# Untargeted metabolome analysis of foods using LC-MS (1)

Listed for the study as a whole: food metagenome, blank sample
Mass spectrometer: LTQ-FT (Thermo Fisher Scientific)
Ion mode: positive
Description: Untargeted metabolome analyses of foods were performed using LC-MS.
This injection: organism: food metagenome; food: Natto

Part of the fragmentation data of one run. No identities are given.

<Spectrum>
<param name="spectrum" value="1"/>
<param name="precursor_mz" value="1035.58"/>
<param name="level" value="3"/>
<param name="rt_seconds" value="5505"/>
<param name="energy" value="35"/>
<mz_array>686.467 791.276 904.574 668.624 1017.519 576.193 441.146 919.786 657.936 583.584 809.645 921.276 876.054 825.719 667.341 790.378 805.471 573.696</mz_array>
<intensity_array>100 83 51 51 48 32 31 30 28 26 26 23 22 22 22 21 20 18</intensity_array>
</Spectrum>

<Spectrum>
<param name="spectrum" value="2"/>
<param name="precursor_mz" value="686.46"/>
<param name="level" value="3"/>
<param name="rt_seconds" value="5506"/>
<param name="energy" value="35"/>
<mz_array>442.453 668.341 554.231 509.272 555.337 454.983 537.318 342.056 527.491 424.306 329.393 328.211 441.171 396.029 326.240 456.061 526.550 460.503</mz_array>
<intensity_array>100 71 64 61 60 51 50 32 29 27 25 25 24 22 21 20 16 14</intensity_array>
</Spectrum>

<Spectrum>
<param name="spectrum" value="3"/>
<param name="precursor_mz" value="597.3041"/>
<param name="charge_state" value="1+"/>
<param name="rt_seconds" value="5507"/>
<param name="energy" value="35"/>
<mz_array>337.368 579.233 440.289 561.328 412.194 426.295 384.466 335.149 575.375 313.017</mz_array>
<intensity_array>100 35 28 24 13 5 5 5 2 2</intensity_array>
</Spectrum>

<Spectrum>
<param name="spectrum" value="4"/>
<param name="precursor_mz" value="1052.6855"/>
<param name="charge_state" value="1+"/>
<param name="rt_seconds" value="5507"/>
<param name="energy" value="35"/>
<mz_array>1035.610 686.465 1036.696 685.412 922.637 687.587 595.334 825.612 694.495 904.568 1017.590 594.329 923.641 922.018 940.545 668.559 667.508 441.253</mz_array>
<intensity_array>100 89 52 39 22 19 18 16 15 14 14 12 11 10 9 9 7 7</intensity_array>
</Spectrum>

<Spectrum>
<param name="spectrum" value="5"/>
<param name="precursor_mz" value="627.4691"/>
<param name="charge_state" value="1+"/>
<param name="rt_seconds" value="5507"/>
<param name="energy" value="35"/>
<mz_array>611.422 426.280 427.332 440.328 610.797 441.333 609.753 507.196 579.248 337.299 443.323 503.718 596.975 615.845 413.212 497.363 612.605 539.568</mz_array>
<intensity_array>100 67 49 31 24 18 17 15 12 12 10 8 6 6 6 5 5 4</intensity_array>
</Spectrum>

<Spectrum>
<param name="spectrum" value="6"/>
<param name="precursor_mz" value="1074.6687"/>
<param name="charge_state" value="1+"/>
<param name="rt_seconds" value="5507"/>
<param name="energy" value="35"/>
<mz_array>830.587 707.675 961.632 758.563 1002.889 463.230 594.568 1056.753 707.073 1046.732 848.630 481.509 786.533 732.544 976.743 943.524 812.705 687.631</mz_array>
<intensity_array>100 56 49 24 21 18 17 15 9 8 6 4 4 4 4 4 4 3</intensity_array>
</Spectrum>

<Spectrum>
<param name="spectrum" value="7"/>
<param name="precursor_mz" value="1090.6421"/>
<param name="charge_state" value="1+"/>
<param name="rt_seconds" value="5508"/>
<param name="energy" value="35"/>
<mz_array>846.539 723.542 977.746 1072.740 1018.838 774.654 1062.778 610.435 977.060 479.310 748.287 992.354 708.713 959.393 864.548 749.171 828.652 1045.905</mz_array>
<intensity_array>100 37 22 16 15 11 11 7 6 6 5 4 4 4 3 3 3 3</intensity_array>
</Spectrum>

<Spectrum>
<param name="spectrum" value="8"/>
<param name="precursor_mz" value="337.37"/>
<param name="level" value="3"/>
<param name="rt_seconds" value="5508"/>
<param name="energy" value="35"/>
<mz_array>245.268 163.073 109.019 263.281 319.275 133.074 146.862 153.283 193.338 161.358 123.060 137.226 277.363 148.986 151.089 175.140 124.868 138.824</mz_array>
<intensity_array>100 59 49 49 45 42 36 33 32 31 26 22 22 20 20 17 15 15</intensity_array>
</Spectrum>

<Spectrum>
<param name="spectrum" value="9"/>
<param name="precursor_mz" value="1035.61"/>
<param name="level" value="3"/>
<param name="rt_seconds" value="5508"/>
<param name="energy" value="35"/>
<mz_array>668.541 601.973 908.580 667.467 675.086 385.478 435.404 507.995 577.151 369.875</mz_array>
<intensity_array>100 41 38 32 25 24 21 16 11 10</intensity_array>
</Spectrum>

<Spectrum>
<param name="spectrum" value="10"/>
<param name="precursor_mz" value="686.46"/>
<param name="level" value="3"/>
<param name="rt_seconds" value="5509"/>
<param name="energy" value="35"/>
<mz_array>442.247 668.256 343.253 537.431 555.536 441.261 509.604 460.424 455.018 361.104 424.016 536.563 526.850 668.893 394.997 482.478 554.455 640.558</mz_array>
<intensity_array>100 81 35 32 31 31 25 22 20 19 19 18 18 17 16 14 14 14</intensity_array>
</Spectrum>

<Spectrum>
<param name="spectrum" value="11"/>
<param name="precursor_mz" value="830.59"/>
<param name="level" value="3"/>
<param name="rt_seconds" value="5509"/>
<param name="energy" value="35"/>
<mz_array>758.592 463.411 391.405 732.607 742.523 669.412 802.710 740.662 716.084</mz_array>
<intensity_array>100 39 13 10 8 7 5 2 2</intensity_array>
</Spectrum>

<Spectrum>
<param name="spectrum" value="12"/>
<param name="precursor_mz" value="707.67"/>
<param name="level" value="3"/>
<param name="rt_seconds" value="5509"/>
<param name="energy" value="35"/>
<mz_array>594.469 463.301 391.411 481.626 576.242 435.223 382.289 672.645</mz_array>
<intensity_array>100 92 14 12 5 3 3 2</intensity_array>
</Spectrum>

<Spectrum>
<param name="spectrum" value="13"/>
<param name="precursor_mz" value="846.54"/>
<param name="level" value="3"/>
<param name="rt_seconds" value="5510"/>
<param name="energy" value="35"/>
<mz_array>774.646 479.196 748.536 774.035 828.670 758.683 703.486 802.605 608.555 731.536 756.525 649.729 685.595 716.830</mz_array>
<intensity_array>100 43 31 30 19 13 9 8 8 7 5 4 4 2</intensity_array>
</Spectrum>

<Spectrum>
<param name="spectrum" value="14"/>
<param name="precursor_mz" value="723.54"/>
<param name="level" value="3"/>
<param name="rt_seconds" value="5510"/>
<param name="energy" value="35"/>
<mz_array>479.264 610.394 688.713 497.512</mz_array>
<intensity_array>100 60 15 7</intensity_array>
</Spectrum>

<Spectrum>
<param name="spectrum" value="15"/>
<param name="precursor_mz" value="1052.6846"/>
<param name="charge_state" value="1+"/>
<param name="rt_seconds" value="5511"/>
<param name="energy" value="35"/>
<mz_array>1035.642 686.502 685.493 1036.733 922.444 1017.663 687.653 595.271 825.642 694.421 923.609 676.505 904.536 594.293 693.462 940.557 481.188 1018.683</mz_array>
<intensity_array>100 68 32 27 22 15 10 10 10 9 8 8 7 7 7 7 7 6</intensity_array>
</Spectrum>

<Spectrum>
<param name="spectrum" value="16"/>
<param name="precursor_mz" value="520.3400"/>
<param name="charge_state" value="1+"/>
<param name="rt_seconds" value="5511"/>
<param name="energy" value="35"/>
<mz_array>502.503 184.060</mz_array>
<intensity_array>100 17</intensity_array>
</Spectrum>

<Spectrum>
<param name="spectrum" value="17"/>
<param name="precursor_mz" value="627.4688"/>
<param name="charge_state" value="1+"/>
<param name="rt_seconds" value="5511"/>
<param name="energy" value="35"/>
<mz_array>427.427 426.204 611.293 440.302 441.380 610.493 398.116 596.542 444.250 461.498 412.080 507.300 597.357 529.530 384.287 551.068 443.205 227.213</mz_array>
<intensity_array>100 98 93 74 66 53 14 14 13 10 9 8 7 7 6 5 5 4</intensity_array>
</Spectrum>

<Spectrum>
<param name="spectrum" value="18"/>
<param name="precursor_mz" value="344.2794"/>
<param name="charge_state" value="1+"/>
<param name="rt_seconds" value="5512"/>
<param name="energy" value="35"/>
<mz_array>326.339 120.035 298.265 325.684 101.903</mz_array>
<intensity_array>100 66 9 6 5</intensity_array>
</Spectrum>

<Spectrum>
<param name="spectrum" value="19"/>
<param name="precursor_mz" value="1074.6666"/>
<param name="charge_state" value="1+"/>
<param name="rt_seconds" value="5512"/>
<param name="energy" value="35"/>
<mz_array>830.654 707.560 961.709 463.318 758.639 1002.790 594.449 1046.878 1056.787 391.414 848.672 687.674 976.790 732.747 812.631 481.324 715.501 986.779</mz_array>
<intensity_array>100 64 43 20 18 16 16 13 12 7 7 6 5 4 4 3 3 3</intensity_array>
</Spectrum>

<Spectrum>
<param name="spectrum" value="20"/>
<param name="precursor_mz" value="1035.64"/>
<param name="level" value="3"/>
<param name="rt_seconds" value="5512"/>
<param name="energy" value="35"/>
<mz_array>1017.581 922.641 686.436 904.510 676.302 685.335 554.300 791.290 667.682 876.417 594.364 577.436 595.188 668.647 555.536 763.417 395.289 773.535</mz_array>
<intensity_array>100 64 48 42 36 29 28 27 25 25 24 21 20 19 14 13 11 11</intensity_array>
</Spectrum>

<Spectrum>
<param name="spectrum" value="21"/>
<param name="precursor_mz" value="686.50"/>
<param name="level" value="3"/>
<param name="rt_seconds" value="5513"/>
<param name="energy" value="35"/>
<mz_array>442.301 555.477 537.474 668.153 527.477 424.172 441.318 455.076 456.277 554.207 296.882 650.320 395.129 423.097 509.121 396.378 536.505 623.575</mz_array>
<intensity_array>100 78 45 41 36 34 33 28 24 24 23 19 19 18 17 16 15 15</intensity_array>
</Spectrum>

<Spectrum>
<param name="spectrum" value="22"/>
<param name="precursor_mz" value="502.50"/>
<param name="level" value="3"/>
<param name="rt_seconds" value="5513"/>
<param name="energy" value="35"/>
<mz_array>443.372 263.242</mz_array>
<intensity_array>100 3</intensity_array>
</Spectrum>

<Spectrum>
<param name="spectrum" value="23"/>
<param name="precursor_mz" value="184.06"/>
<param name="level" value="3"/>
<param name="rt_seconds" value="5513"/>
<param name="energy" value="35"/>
<mz_array>85.968 124.994 59.752 166.067 57.886 181.482</mz_array>
<intensity_array>100 35 14 11 6 3</intensity_array>
</Spectrum>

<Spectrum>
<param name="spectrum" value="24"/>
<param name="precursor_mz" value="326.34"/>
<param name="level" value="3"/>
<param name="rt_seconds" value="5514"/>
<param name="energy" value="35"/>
<mz_array>280.351 298.313 308.365 102.061 252.212 250.223</mz_array>
<intensity_array>100 45 42 6 2 2</intensity_array>
</Spectrum>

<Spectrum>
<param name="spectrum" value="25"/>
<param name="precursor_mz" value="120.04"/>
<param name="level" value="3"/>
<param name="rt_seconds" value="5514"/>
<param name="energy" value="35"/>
<mz_array>101.851 73.972</mz_array>
<intensity_array>100 57</intensity_array>
</Spectrum>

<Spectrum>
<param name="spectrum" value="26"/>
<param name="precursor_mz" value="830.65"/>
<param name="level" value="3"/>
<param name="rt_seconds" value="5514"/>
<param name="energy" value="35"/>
<mz_array>758.708 463.443 391.410 669.439 742.704 812.901 714.556 365.477 687.445 319.711 477.251 732.665 431.247 740.732 670.065 592.541 715.802 588.409</mz_array>
<intensity_array>100 57 36 24 12 10 6 5 4 4 4 3 3 3 3 3 2 2</intensity_array>
</Spectrum>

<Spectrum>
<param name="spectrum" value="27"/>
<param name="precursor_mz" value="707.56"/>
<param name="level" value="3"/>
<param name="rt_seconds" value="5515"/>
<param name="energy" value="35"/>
<mz_array>463.308 594.383 391.273 481.387 548.217 576.580 661.417 366.286 267.219 382.380 320.449 380.038</mz_array>
<intensity_array>100 56 20 18 7 5 3 3 3 3 2 2</intensity_array>
</Spectrum>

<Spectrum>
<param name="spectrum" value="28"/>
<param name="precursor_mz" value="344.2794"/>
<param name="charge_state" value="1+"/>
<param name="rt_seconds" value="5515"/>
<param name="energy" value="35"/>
<mz_array>326.340 119.983 325.692 101.956</mz_array>
<intensity_array>100 64 8 6</intensity_array>
</Spectrum>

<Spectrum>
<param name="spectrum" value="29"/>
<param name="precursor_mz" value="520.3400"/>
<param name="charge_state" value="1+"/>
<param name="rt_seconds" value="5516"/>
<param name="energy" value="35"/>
<mz_array>502.399 184.003</mz_array>
<intensity_array>100 19</intensity_array>
</Spectrum>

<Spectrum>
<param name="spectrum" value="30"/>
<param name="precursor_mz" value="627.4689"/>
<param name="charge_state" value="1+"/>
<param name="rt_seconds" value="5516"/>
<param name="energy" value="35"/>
<mz_array>611.345 427.372 440.327 426.286 441.328 610.724 497.354 507.317 609.710 413.392 597.231 457.424 245.252 444.237 337.371 443.286 505.297 384.401</mz_array>
<intensity_array>100 59 58 48 35 24 14 11 9 8 7 6 6 6 6 5 4 3</intensity_array>
</Spectrum>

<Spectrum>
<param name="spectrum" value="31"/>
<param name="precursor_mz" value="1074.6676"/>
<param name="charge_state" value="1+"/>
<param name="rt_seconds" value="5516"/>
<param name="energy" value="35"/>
<mz_array>830.598 707.491 961.623 758.623 463.353 1002.812 594.388 1056.697 1046.760 848.675 391.367 829.885 831.524 812.783 687.563 733.610 975.738 976.692</mz_array>
<intensity_array>100 57 41 15 15 12 12 11 10 6 6 4 4 3 3 3 3 3</intensity_array>
</Spectrum>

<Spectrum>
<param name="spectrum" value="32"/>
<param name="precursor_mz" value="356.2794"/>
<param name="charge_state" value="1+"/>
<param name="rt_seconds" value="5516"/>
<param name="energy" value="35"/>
<mz_array>338.407 119.979 310.306 337.714 237.217 219.272 320.272 101.979 294.249 346.893 271.966</mz_array>
<intensity_array>100 69 28 8 7 6 5 5 4 4 3</intensity_array>
</Spectrum>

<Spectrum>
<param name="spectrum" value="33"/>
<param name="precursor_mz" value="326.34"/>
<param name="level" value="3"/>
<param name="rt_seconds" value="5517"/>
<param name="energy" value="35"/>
<mz_array>280.309 308.314 298.335 101.903 252.382 225.368 136.880</mz_array>
<intensity_array>100 62 55 8 5 3 2</intensity_array>
</Spectrum>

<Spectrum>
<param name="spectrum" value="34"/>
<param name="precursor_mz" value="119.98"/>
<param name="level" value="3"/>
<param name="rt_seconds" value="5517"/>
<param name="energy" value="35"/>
<mz_array>101.945 73.860</mz_array>
<intensity_array>100 48</intensity_array>
</Spectrum>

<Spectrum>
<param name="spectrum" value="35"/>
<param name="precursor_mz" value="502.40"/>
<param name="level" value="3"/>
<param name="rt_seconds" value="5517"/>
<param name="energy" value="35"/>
<mz_array>443.296</mz_array>
<intensity_array>100</intensity_array>
</Spectrum>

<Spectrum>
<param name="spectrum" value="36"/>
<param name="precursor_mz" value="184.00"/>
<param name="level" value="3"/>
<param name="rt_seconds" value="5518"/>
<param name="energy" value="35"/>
<mz_array>86.126 124.740</mz_array>
<intensity_array>100 20</intensity_array>
</Spectrum>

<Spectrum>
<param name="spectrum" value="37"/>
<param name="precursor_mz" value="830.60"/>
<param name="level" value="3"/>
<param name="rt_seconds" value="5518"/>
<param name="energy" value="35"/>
<mz_array>758.674 463.339 391.419 669.598 697.491 378.160 742.943 759.683 715.524 366.518 732.795 431.253 812.604 740.699 786.708 503.440 451.156 802.629</mz_array>
<intensity_array>100 54 27 11 5 5 5 4 4 3 3 3 3 3 3 3 3 3</intensity_array>
</Spectrum>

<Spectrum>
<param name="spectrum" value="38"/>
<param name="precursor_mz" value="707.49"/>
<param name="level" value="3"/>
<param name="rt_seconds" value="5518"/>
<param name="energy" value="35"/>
<mz_array>594.396 463.332 576.664 481.408 391.510 548.566</mz_array>
<intensity_array>100 89 8 7 6 3</intensity_array>
</Spectrum>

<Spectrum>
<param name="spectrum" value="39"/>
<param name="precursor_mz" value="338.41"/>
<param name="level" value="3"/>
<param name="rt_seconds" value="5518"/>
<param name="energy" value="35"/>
<mz_array>310.377 292.442 320.397 254.318 237.273 219.177 138.011 294.343 101.962 274.405 163.112 171.899</mz_array>
<intensity_array>100 93 32 12 7 5 5 4 3 3 2 2</intensity_array>
</Spectrum>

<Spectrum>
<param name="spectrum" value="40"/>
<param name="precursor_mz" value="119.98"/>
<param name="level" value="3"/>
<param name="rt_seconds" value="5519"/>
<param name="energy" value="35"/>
<mz_array>101.941 73.935 75.226</mz_array>
<intensity_array>100 54 4</intensity_array>
</Spectrum>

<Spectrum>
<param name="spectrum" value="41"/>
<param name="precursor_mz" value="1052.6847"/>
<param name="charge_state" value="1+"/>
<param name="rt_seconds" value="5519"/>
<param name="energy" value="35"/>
<mz_array>685.426 1034.627 921.490 594.316 1016.547 693.384 824.639 939.660 903.512 667.550 441.415 1034.015 481.281 675.385 808.251 554.452 576.211 368.191</mz_array>
<intensity_array>100 99 23 18 17 14 13 10 9 8 8 7 7 6 5 5 5 5</intensity_array>
</Spectrum>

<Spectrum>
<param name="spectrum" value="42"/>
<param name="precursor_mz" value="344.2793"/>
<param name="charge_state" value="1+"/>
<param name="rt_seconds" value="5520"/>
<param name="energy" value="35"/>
<mz_array>326.237 119.936 298.242 101.942 308.163</mz_array>
<intensity_array>100 66 8 7 3</intensity_array>
</Spectrum>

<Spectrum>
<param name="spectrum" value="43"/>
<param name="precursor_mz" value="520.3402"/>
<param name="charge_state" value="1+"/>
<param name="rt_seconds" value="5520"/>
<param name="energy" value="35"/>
<mz_array>502.459 184.107</mz_array>
<intensity_array>100 18</intensity_array>
</Spectrum>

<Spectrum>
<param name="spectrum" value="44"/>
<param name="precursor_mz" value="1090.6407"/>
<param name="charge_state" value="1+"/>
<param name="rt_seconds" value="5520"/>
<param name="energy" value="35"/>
<mz_array>846.680 723.509 977.573 846.025 1072.638 1018.866 1062.669 774.582 479.343 748.517 610.567 992.799 749.666 1018.167 959.493 864.716 1046.759 731.483</mz_array>
<intensity_array>100 62 42 23 19 17 15 13 9 7 6 4 4 4 4 3 3 2</intensity_array>
</Spectrum>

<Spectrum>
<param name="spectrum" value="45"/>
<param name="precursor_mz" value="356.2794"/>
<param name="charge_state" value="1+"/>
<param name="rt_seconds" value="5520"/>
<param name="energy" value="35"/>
<mz_array>338.247 120.010 310.326 237.170 315.277 219.242 314.201 311.123 332.227 333.028 339.304</mz_array>
<intensity_array>100 81 21 14 8 7 5 4 3 3 2</intensity_array>
</Spectrum>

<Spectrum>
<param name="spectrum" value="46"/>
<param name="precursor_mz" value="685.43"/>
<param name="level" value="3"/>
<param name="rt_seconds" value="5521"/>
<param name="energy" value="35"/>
<mz_array>441.312 554.422 536.230 423.282 395.192 667.463 455.322 508.408 342.263 649.368 572.516 226.974 568.216 509.293 507.657 459.205 328.138 228.889</mz_array>
<intensity_array>100 38 24 23 22 22 17 11 11 11 10 9 7 6 6 6 5 5</intensity_array>
</Spectrum>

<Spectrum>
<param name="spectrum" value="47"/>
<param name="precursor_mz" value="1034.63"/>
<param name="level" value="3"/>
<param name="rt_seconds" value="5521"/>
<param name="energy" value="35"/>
<mz_array>1016.594 685.382 921.425 667.392 903.432 790.327 875.502 554.478 693.484 594.221 350.339 576.252 441.275 481.322 675.525 935.684 808.517 947.460</mz_array>
<intensity_array>100 59 38 37 25 22 21 19 19 19 15 14 13 12 10 10 10 9</intensity_array>
</Spectrum>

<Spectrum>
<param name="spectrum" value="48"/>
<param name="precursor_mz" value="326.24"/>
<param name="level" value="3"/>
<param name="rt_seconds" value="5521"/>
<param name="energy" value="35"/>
<mz_array>280.298 298.211 308.319 101.858 151.959</mz_array>
<intensity_array>100 47 41 7 3</intensity_array>
</Spectrum>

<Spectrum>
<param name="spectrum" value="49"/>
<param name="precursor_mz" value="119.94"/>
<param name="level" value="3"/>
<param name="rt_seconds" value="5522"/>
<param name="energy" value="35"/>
<mz_array>101.943 73.949</mz_array>
<intensity_array>100 80</intensity_array>
</Spectrum>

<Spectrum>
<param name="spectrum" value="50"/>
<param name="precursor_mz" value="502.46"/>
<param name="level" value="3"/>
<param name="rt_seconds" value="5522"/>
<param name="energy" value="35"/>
<mz_array>443.367 158.950 453.961 319.441</mz_array>
<intensity_array>100 3 2 2</intensity_array>
</Spectrum>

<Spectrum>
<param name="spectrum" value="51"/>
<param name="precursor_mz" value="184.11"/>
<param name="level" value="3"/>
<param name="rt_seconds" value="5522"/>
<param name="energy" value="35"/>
<mz_array>86.106 124.948 59.926</mz_array>
<intensity_array>100 42 6</intensity_array>
</Spectrum>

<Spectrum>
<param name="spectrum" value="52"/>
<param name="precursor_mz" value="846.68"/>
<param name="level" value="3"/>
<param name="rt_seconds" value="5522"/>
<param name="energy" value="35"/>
<mz_array>774.662 748.626 479.230 407.154 802.538 713.316 758.719 731.464 828.637 685.615 614.330 650.533</mz_array>
<intensity_array>100 28 28 11 9 8 7 4 4 3 3 2</intensity_array>
</Spectrum>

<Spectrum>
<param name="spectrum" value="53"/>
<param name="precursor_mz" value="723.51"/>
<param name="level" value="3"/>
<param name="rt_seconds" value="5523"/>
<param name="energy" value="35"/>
<mz_array>479.298 610.307 497.439 592.476 611.599 705.458</mz_array>
<intensity_array>100 55 11 10 5 3</intensity_array>
</Spectrum>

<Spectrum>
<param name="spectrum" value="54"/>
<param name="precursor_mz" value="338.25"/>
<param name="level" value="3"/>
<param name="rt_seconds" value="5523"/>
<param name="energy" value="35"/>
<mz_array>292.365 310.360 320.308 294.364 275.453 237.289 219.400 156.045 183.788 254.274 96.958 197.192 277.478</mz_array>
<intensity_array>100 73 31 22 8 8 8 5 3 3 2 2 2</intensity_array>
</Spectrum>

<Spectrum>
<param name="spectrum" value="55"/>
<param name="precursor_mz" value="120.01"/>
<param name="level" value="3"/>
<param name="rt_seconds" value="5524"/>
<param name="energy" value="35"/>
<mz_array>101.964 73.936 55.962</mz_array>
<intensity_array>100 40 8</intensity_array>
</Spectrum>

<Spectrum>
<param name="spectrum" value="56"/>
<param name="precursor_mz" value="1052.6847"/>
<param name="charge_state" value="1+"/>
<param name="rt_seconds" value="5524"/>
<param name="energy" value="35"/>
<mz_array>1034.587 685.441 921.528 1016.567 594.348 824.639 693.489 939.575 903.576 441.326 667.550 554.402 481.352 675.331 893.545 808.446 711.475 463.163</mz_array>
<intensity_array>100 90 22 14 14 13 11 10 9 9 8 8 6 5 5 4 4 4</intensity_array>
</Spectrum>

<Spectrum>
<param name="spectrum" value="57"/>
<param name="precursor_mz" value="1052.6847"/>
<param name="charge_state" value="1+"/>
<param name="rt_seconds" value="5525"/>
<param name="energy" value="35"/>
<mz_array>685.422 1035.594 1034.583 686.502 922.500 594.301 1017.641 693.419 1016.614 921.578 824.591 903.457 940.518 463.193 595.369 441.333 554.325 825.585</mz_array>
<intensity_array>100 89 68 59 23 19 14 14 14 14 13 11 9 8 8 8 8 8</intensity_array>
</Spectrum>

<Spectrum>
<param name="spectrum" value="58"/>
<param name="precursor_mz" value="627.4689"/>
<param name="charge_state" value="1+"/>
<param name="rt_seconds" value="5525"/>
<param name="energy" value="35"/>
<mz_array>426.232 440.341 412.220 457.298 443.177 398.364 439.695 609.138</mz_array>
<intensity_array>100 80 23 10 6 6 3 3</intensity_array>
</Spectrum>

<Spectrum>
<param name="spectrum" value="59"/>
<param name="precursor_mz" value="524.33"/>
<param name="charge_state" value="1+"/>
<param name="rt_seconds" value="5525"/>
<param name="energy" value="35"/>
<mz_array>506.314 313.360 212.112</mz_array>
<intensity_array>100 55 8</intensity_array>
</Spectrum>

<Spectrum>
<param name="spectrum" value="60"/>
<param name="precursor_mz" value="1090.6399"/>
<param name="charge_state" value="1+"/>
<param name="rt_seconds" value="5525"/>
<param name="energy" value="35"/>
<mz_array>846.552 977.674 723.604 1062.888 1072.711 479.479 774.551 992.480 1018.972 931.621 758.593 662.994 864.833 705.521 1044.142 610.555 1062.262 984.863</mz_array>
<intensity_array>100 38 34 14 13 9 9 9 8 5 4 4 3 3 3 3 3 2</intensity_array>
</Spectrum>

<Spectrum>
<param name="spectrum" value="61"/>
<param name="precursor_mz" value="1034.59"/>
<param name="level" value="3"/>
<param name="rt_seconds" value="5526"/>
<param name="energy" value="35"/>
<mz_array>1016.630 685.417 667.410 921.487 903.567 790.378 806.458 481.305 675.427 441.427 576.311 395.386 1006.588 554.440 808.608 463.575 998.607 594.425</mz_array>
<intensity_array>100 64 64 58 53 39 33 23 23 22 20 20 19 18 18 17 17 15</intensity_array>
</Spectrum>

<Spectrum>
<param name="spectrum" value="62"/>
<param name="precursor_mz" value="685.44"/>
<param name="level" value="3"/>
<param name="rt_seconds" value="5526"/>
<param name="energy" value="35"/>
<mz_array>441.362 554.305 667.580 423.078 536.404 508.173 455.271 526.461 395.232 342.109 568.389 459.393 328.151 229.061 227.002 360.245 649.335 437.160</mz_array>
<intensity_array>100 53 42 42 32 29 25 22 21 20 14 14 12 12 11 11 8 7</intensity_array>
</Spectrum>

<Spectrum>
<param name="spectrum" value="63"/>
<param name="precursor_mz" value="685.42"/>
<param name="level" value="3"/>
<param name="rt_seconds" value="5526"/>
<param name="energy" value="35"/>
<mz_array>441.305 554.434 667.595 455.223 423.124 536.196 395.335 507.801 509.435 526.299 572.285 328.191 360.318 295.796 342.234 413.402 396.123 437.020</mz_array>
<intensity_array>100 74 41 29 29 28 23 22 20 18 13 13 10 9 9 9 8 8</intensity_array>
</Spectrum>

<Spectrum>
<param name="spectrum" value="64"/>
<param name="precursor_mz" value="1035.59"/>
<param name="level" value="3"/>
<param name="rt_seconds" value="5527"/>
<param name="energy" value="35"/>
<mz_array>1016.698 903.456 685.433 921.484 790.494 594.296 791.722 922.680 554.421 822.276 675.427 667.301 463.438 368.200 875.562 693.418 576.226 893.285</mz_array>
<intensity_array>100 98 82 35 29 28 28 28 27 26 25 23 23 22 21 18 17 16</intensity_array>
</Spectrum>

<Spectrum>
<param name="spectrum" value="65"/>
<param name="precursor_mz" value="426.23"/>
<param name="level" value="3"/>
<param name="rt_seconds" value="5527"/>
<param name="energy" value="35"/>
<mz_array>398.224 327.088</mz_array>
<intensity_array>100 3</intensity_array>
</Spectrum>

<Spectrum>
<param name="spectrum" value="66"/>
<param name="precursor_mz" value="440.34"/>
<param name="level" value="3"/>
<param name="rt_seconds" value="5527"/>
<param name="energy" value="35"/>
<mz_array>412.354 341.393</mz_array>
<intensity_array>100 6</intensity_array>
</Spectrum>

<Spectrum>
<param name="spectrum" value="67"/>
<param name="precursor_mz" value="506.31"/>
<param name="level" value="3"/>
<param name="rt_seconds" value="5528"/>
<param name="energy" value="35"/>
<mz_array>488.272 446.983 268.194 352.342 323.418 241.279 393.165 373.215</mz_array>
<intensity_array>100 65 54 40 37 24 21 13</intensity_array>
</Spectrum>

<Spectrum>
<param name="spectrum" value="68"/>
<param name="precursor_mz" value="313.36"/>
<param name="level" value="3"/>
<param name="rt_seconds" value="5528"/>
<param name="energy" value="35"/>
<mz_array>257.109 239.103 102.869 177.072 221.109 108.963 125.071 136.909 151.116 110.844 239.714 297.792 152.962 295.321 163.115 187.170</mz_array>
<intensity_array>100 46 18 17 12 11 11 9 8 7 6 5 5 4 4 3</intensity_array>
</Spectrum>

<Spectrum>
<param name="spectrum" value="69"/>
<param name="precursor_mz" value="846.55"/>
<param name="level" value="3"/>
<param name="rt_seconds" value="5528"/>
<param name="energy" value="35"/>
<mz_array>774.551 479.383 748.628 407.472 409.281 730.226 632.443 608.537 431.451 686.011 650.527 381.405 806.367 828.513 814.965 713.355 802.360 728.429</mz_array>
<intensity_array>100 41 8 7 6 5 5 4 4 4 4 4 4 3 3 3 3 2</intensity_array>
</Spectrum>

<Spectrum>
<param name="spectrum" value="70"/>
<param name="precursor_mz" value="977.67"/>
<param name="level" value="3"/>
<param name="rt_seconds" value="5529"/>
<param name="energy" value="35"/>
<mz_array>846.587 864.587 610.425 479.066 612.661 959.628 497.332 703.817 774.638 496.586</mz_array>
<intensity_array>100 87 37 6 6 5 4 3 3 2</intensity_array>
</Spectrum>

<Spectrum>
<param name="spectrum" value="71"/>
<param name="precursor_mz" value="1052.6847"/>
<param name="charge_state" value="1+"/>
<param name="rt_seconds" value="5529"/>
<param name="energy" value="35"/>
<mz_array>685.473 1034.737 921.477 693.475 824.533 1034.119 1016.770 667.490 594.344 939.614 441.305 481.303 808.426 903.381 675.300 554.302 576.266 536.224</mz_array>
<intensity_array>100 90 24 12 11 11 11 10 10 9 8 8 7 7 6 6 4 4</intensity_array>
</Spectrum>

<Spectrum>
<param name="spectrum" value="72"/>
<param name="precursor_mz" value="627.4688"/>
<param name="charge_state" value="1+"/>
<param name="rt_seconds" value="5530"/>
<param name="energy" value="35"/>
<mz_array>426.242 440.349 412.274 398.305 443.338 457.286 608.988 429.293</mz_array>
<intensity_array>100 90 18 9 9 7 7 2</intensity_array>
</Spectrum>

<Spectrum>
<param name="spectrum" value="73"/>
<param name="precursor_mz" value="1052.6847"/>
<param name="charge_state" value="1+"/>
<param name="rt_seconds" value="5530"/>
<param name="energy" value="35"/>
<mz_array>685.429 1035.618 1034.610 686.454 921.570 922.581 693.357 594.335 825.655 481.198 1017.648 939.688 554.381 595.440 824.567 694.446 441.331 1016.421</mz_array>
<intensity_array>100 77 65 42 21 18 14 14 13 12 10 10 10 9 9 9 9 8</intensity_array>
</Spectrum>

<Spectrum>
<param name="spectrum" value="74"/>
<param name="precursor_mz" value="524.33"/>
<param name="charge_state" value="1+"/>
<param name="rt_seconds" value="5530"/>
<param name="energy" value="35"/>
<mz_array>506.290 313.331 212.059</mz_array>
<intensity_array>100 55 7</intensity_array>
</Spectrum>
